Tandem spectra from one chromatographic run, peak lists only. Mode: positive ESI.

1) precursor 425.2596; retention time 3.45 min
Peak m/z | relative abundance
101.071 | 23
120.082 | 14
129.066 | 17
129.102 | 58
136.077 | 27
141.103 | 22
145.097 | 100
147.115 | 13
157.133 | 50
173.094 | 28
185.129 | 33
201.127 | 13
217.084 | 11
240.134 | 14
260.196 | 19
286.143 | 18
286.177 | 12
328.221 | 11
339.175 | 12
382.193 | 11
393.731 | 23
401.193 | 14

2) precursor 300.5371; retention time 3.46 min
Peak m/z | relative abundance
120.080 | 34
129.102 | 100
198.186 | 36
199.184 | 30
207.066 | 36
215.141 | 75
220.083 | 33
227.112 | 36
229.084 | 37
229.159 | 44
241.174 | 48
246.172 | 32
247.784 | 37
253.949 | 32
260.046 | 30
264.112 | 32
264.915 | 33
267.910 | 31
269.901 | 30
269.924 | 33
291.137 | 39
297.089 | 34

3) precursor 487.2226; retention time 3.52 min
Peak m/z | relative abundance
103.057 | 10
110.071 | 11
120.082 | 100
121.085 | 13
129.103 | 25
136.077 | 21
147.077 | 10
157.065 | 14
166.090 | 10
170.124 | 10
186.087 | 11
205.095 | 10
207.111 | 11
214.131 | 9
220.039 | 9
223.168 | 9
240.066 | 12
242.153 | 11
243.140 | 11
247.109 | 12
303.934 | 9
449.173 | 9

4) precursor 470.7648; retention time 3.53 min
Peak m/z | relative abundance
120.081 | 18
129.103 | 10
171.115 | 11
173.129 | 10
199.181 | 9
200.141 | 17
214.100 | 55
216.098 | 17
231.173 | 12
233.163 | 24
242.098 | 100
243.103 | 28
243.986 | 8
245.175 | 8
261.161 | 8
313.230 | 11
341.215 | 10
355.185 | 26
356.183 | 9
429.294 | 9
446.259 | 14
466.932 | 9

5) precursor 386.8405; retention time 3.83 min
Peak m/z | relative abundance
120.082 | 64
130.067 | 100
132.102 | 49
133.969 | 33
136.077 | 78
168.094 | 32
170.108 | 33
187.151 | 33
201.124 | 34
216.110 | 34
223.111 | 64
225.098 | 34
231.184 | 35
253.097 | 43
254.117 | 32
268.145 | 32
280.108 | 35
336.148 | 50
339.214 | 32
343.660 | 34
375.214 | 32
385.156 | 34

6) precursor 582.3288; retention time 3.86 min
Peak m/z | relative abundance
120.082 | 21
143.117 | 14
157.141 | 11
166.085 | 20
171.116 | 30
215.143 | 15
219.149 | 23
229.155 | 18
230.113 | 18
235.130 | 9
237.125 | 27
247.145 | 100
248.149 | 17
253.195 | 10
311.102 | 9
318.182 | 13
327.261 | 10
346.212 | 21
457.370 | 10
465.488 | 9
522.213 | 9
536.315 | 9

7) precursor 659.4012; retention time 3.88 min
Peak m/z | relative abundance
129.103 | 34
136.079 | 57
156.074 | 57
157.131 | 45
166.086 | 45
201.125 | 68
215.141 | 38
229.151 | 71
230.122 | 54
314.211 | 100
326.180 | 35
326.696 | 36
346.193 | 51
358.191 | 54
443.265 | 36
448.341 | 37
459.752 | 36
501.707 | 45
512.810 | 38
517.304 | 35
576.839 | 42
628.337 | 40

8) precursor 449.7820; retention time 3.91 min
Peak m/z | relative abundance
110.076 | 41
132.104 | 48
136.080 | 46
159.099 | 44
169.141 | 37
170.061 | 51
217.120 | 42
231.175 | 65
245.187 | 44
258.147 | 37
263.139 | 100
264.109 | 47
267.109 | 39
287.133 | 37
310.885 | 41
321.127 | 43
373.924 | 43
392.126 | 41
406.043 | 39
410.849 | 37
427.226 | 39
442.703 | 40

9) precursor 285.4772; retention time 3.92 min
Peak m/z | relative abundance
115.054 | 38
117.062 | 30
129.001 | 22
130.066 | 50
131.071 | 38
132.080 | 100
144.083 | 32
145.047 | 23
159.094 | 44
170.061 | 70
177.067 | 24
205.095 | 26
227.050 | 23
232.109 | 41
234.118 | 24
239.936 | 24
240.939 | 22
242.086 | 24
249.123 | 25
251.936 | 25
255.106 | 25
281.092 | 23

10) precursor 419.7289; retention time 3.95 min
Peak m/z | relative abundance
120.081 | 82
130.066 | 55
159.097 | 42
170.067 | 100
185.068 | 43
201.144 | 39
209.105 | 39
219.116 | 45
234.122 | 52
272.120 | 45
272.177 | 57
281.175 | 44
292.160 | 49
302.002 | 52
313.917 | 39
337.705 | 41
369.886 | 48
381.206 | 42
398.256 | 47
406.705 | 41
411.208 | 63
416.707 | 40

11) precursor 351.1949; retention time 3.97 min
Peak m/z | relative abundance
110.070 | 29
111.072 | 15
120.084 | 24
130.071 | 16
132.104 | 16
158.112 | 16
165.051 | 25
177.027 | 15
195.092 | 18
222.110 | 29
231.168 | 18
232.108 | 24
239.940 | 17
285.880 | 20
296.151 | 53
297.159 | 26
299.904 | 16
321.669 | 16
324.148 | 100
325.148 | 31
335.926 | 16
342.157 | 16

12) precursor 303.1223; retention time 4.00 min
Peak m/z | relative abundance
100.996 | 53
131.004 | 58
166.062 | 56
169.040 | 64
178.051 | 51
199.050 | 56
204.888 | 56
204.941 | 70
206.863 | 58
210.931 | 60
211.952 | 75
218.039 | 64
231.937 | 59
244.916 | 51
245.091 | 56
258.902 | 56
261.917 | 56
263.910 | 100
264.899 | 54
269.927 | 54
272.891 | 53
278.950 | 53

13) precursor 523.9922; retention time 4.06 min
Peak m/z | relative abundance
136.072 | 35
156.074 | 33
187.128 | 36
215.110 | 58
253.122 | 32
313.159 | 47
354.378 | 39
365.251 | 33
451.799 | 38
458.665 | 34
470.221 | 39
476.737 | 31
480.486 | 32
485.749 | 40
486.252 | 35
489.492 | 32
498.484 | 34
508.654 | 36
514.840 | 36
520.757 | 43
520.913 | 44
521.263 | 100

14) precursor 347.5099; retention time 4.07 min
Peak m/z | relative abundance
103.057 | 35
130.067 | 64
149.068 | 34
159.113 | 100
174.131 | 37
233.117 | 37
243.945 | 47
255.095 | 37
256.104 | 44
265.072 | 34
265.129 | 36
270.912 | 36
276.149 | 38
283.097 | 39
292.902 | 36
303.143 | 36
306.103 | 37
334.147 | 71
334.658 | 50
335.150 | 64
335.655 | 37
338.653 | 37

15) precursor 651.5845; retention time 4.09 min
Peak m/z | relative abundance
129.102 | 79
132.103 | 100
133.113 | 49
161.092 | 50
188.105 | 56
231.166 | 75
463.777 | 49
485.858 | 61
511.810 | 60
516.060 | 56
519.161 | 52
533.213 | 50
540.221 | 60
550.604 | 52
558.675 | 63
567.625 | 61
579.991 | 56
595.950 | 60
597.370 | 53
624.850 | 55
634.273 | 52
637.053 | 62

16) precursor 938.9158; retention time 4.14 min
Peak m/z | relative abundance
282.221 | 29
366.153 | 38
441.306 | 100
442.316 | 69
443.311 | 28
600.331 | 33
602.996 | 26
631.819 | 29
685.328 | 25
733.759 | 25
735.367 | 35
762.736 | 26
797.329 | 29
822.310 | 29
873.781 | 31
879.674 | 30
881.594 | 35
898.623 | 29
912.643 | 27
936.376 | 32
936.884 | 36
937.332 | 27

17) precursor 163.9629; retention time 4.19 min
Peak m/z | relative abundance
88.954 | 24
97.959 | 25
104.008 | 31
106.965 | 66
110.040 | 19
111.963 | 25
114.035 | 33
115.967 | 20
117.073 | 24
124.975 | 55
125.972 | 23
127.945 | 19
128.987 | 21
132.941 | 19
133.980 | 100
134.945 | 30
135.111 | 22
142.986 | 28
143.990 | 19
145.953 | 18
147.012 | 20
149.061 | 18

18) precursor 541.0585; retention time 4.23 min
Peak m/z | relative abundance
129.103 | 73
133.062 | 19
143.120 | 22
191.086 | 20
201.125 | 33
229.115 | 70
242.186 | 41
250.173 | 19
279.170 | 20
296.136 | 23
369.454 | 19
423.835 | 23
424.471 | 22
442.495 | 21
450.898 | 20
470.327 | 19
478.816 | 20
480.480 | 33
498.493 | 34
501.230 | 20
507.501 | 100
524.244 | 20

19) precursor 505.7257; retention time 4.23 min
Peak m/z | relative abundance
109.030 | 38
158.049 | 35
173.130 | 81
185.125 | 34
216.142 | 38
233.170 | 44
245.189 | 100
261.162 | 99
272.184 | 36
303.175 | 37
338.386 | 36
370.258 | 35
381.225 | 34
386.121 | 37
391.202 | 44
391.356 | 39
398.868 | 44
419.205 | 47
433.841 | 38
455.278 | 38
456.185 | 58
505.725 | 58

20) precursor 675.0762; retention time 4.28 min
Peak m/z | relative abundance
116.067 | 54
120.082 | 71
129.107 | 40
212.105 | 43
229.127 | 44
279.137 | 45
286.155 | 52
292.165 | 68
323.177 | 51
357.183 | 40
378.746 | 57
389.728 | 60
420.221 | 44
454.263 | 54
468.260 | 61
474.253 | 100
493.331 | 40
504.270 | 43
504.788 | 97
586.403 | 48
615.341 | 51
672.822 | 54

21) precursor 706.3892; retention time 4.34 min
Peak m/z | relative abundance
175.110 | 35
182.086 | 29
216.130 | 30
261.135 | 33
270.179 | 28
282.184 | 33
306.155 | 100
417.256 | 34
447.221 | 28
450.218 | 29
475.233 | 29
514.228 | 28
520.759 | 28
553.827 | 37
567.265 | 30
572.277 | 29
616.263 | 33
631.321 | 90
644.016 | 37
648.780 | 28
654.426 | 33
657.544 | 27

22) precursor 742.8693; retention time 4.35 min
Peak m/z | relative abundance
100.074 | 56
104.055 | 83
116.071 | 79
215.139 | 55
217.117 | 56
229.069 | 55
243.097 | 61
274.155 | 57
323.660 | 60
341.188 | 89
345.252 | 55
464.248 | 71
506.936 | 59
507.295 | 63
532.763 | 67
549.764 | 64
585.777 | 56
595.401 | 64
616.372 | 56
705.359 | 66
740.394 | 66
742.870 | 100

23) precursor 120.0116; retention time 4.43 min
Peak m/z | relative abundance
92.047 | 96
103.568 | 8
116.932 | 100

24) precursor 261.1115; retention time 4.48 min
Peak m/z | relative abundance
97.992 | 52
101.948 | 32
115.969 | 27
135.007 | 25
144.913 | 25
176.900 | 28
177.910 | 27
182.936 | 29
195.057 | 26
200.925 | 73
201.952 | 32
206.011 | 25
212.921 | 39
215.096 | 26
217.936 | 26
218.938 | 45
230.932 | 26
234.946 | 30
234.951 | 49
236.950 | 100
243.899 | 25
243.961 | 31

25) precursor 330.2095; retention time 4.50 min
Peak m/z | relative abundance
144.992 | 100
145.999 | 30
173.025 | 26
175.057 | 29
186.225 | 39
192.909 | 29
194.086 | 26
200.104 | 26
205.891 | 30
214.919 | 28
223.096 | 30
224.022 | 27
224.892 | 32
224.913 | 30
232.933 | 26
235.909 | 29
264.912 | 33
269.914 | 30
274.854 | 33
274.897 | 30
279.919 | 28
291.912 | 46

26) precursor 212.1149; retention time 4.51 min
Peak m/z | relative abundance
115.971 | 70
124.974 | 100
125.973 | 37
125.988 | 53
133.981 | 50
134.941 | 56
134.975 | 38
135.023 | 37
140.958 | 58
142.922 | 37
142.984 | 85
144.985 | 35
151.040 | 34
158.970 | 38
175.946 | 42
176.980 | 38
177.165 | 38
182.113 | 46
187.967 | 39
194.912 | 37
200.949 | 36
201.107 | 40

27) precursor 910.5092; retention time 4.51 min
Peak m/z | relative abundance
157.053 | 13
169.134 | 38
229.155 | 67
230.159 | 23
246.092 | 15
280.202 | 15
281.185 | 14
330.209 | 21
334.196 | 15
372.152 | 13
373.153 | 18
400.209 | 14
425.280 | 50
426.280 | 25
486.238 | 100
487.241 | 20
583.319 | 21
605.315 | 13
654.356 | 28
682.357 | 63
683.355 | 35
684.368 | 17

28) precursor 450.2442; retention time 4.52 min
Peak m/z | relative abundance
104.051 | 63
173.088 | 53
193.000 | 49
285.981 | 47
290.095 | 53
310.218 | 47
313.219 | 47
349.365 | 52
378.417 | 60
385.226 | 50
388.900 | 58
389.203 | 85
389.708 | 49
390.895 | 50
392.182 | 100
396.856 | 48
418.908 | 56
437.651 | 56
438.732 | 60
440.240 | 50
442.222 | 53
447.524 | 49

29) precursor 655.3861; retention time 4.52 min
Peak m/z | relative abundance
151.058 | 37
201.126 | 49
246.089 | 48
251.151 | 38
359.180 | 41
429.223 | 37
440.290 | 42
440.299 | 61
442.274 | 38
443.278 | 47
458.200 | 38
472.258 | 54
517.250 | 44
543.344 | 49
554.297 | 37
571.327 | 100
572.333 | 40
577.177 | 38
596.839 | 40
597.326 | 45
611.426 | 45
622.367 | 74

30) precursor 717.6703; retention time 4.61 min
Peak m/z | relative abundance
107.970 | 43
145.099 | 36
189.087 | 34
198.082 | 34
200.140 | 36
215.140 | 34
217.086 | 68
221.115 | 33
272.171 | 42
318.135 | 37
428.181 | 41
446.274 | 35
486.810 | 38
488.232 | 100
490.228 | 43
496.283 | 34
542.801 | 42
543.796 | 36
604.815 | 34
612.731 | 36
618.320 | 43
652.725 | 36

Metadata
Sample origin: Homo sapiens
MS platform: maXis
Preparation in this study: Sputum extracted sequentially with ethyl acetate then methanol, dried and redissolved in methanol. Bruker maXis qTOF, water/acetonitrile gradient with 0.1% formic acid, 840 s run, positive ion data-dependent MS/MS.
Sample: method: Bruker maXis qTOF, positive mode, LC-MS/MS; clinical group: cystic fibrosis; material: sputum; extract: ethyl acetate then methanol
Data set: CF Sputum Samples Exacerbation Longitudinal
